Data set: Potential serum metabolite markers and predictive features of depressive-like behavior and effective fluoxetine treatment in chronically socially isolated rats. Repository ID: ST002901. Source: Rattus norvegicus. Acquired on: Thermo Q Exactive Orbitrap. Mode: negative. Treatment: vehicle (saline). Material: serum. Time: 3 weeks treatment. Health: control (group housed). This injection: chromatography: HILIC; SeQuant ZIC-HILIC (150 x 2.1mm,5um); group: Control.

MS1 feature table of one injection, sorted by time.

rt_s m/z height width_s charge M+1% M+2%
952 254.9170 1.4e4 17 - - -
952 230.1150 8.9e3 13 - - -
952 158.0469 8.2e3 66 - - -
955 187.1208 2.0e5 23 1 7 -
955 274.1408 1.8e5 17 1 14 -
955 122.8996 1.0e4 17 - - -
955 63.9925 9.9e3 56 - - -
955 218.9827 8.7e3 46 - - -
958 75.0089 4.1e5 20 - - -
962 126.9371 4.1e5 43 - - -
962 118.9054 1.8e5 33 - - -
962 162.8949 3.0e4 132 - - -
962 136.0521 2.0e4 10 - - -
962 68.9958 9.4e3 136 - - -
962 338.1969 8.5e3 26 - - -
965 129.0570 3.1e5 23 1 8 -
965 209.0671 5.6e4 116 - - -
965 154.0522 4.5e4 13 - - -
965 214.0184 2.0e4 20 - - -
965 148.0449 1.7e4 56 - - -
965 243.9581 1.4e4 20 - - -
965 185.1188 1.3e4 79 - - -
965 78.9191 1.1e4 50 - - -
965 165.0202 1.1e4 26 - - -
965 80.9172 9.6e3 116 - - -
965 100.9345 8.5e3 63 - - -
968 331.1135 4.5e5 16 1 14 -
968 75.0089 4.5e5 23 - - -
968 162.0710 3.9e5 16 - - -
968 222.0500 3.7e5 16 1 8 -
968 318.1427 3.4e5 13 - - -
968 137.0368 2.2e5 16 - - -
968 217.0581 2.2e5 16 - - -
968 253.9871 2.1e5 16 - - -
968 162.0773 1.9e5 16 - - -
968 118.0816 1.6e5 16 - - -
968 118.0424 1.6e5 13 - - -
968 147.0311 1.5e5 16 - - -
968 136.0528 1.3e5 13 - - -
968 93.0466 1.1e5 13 - - -
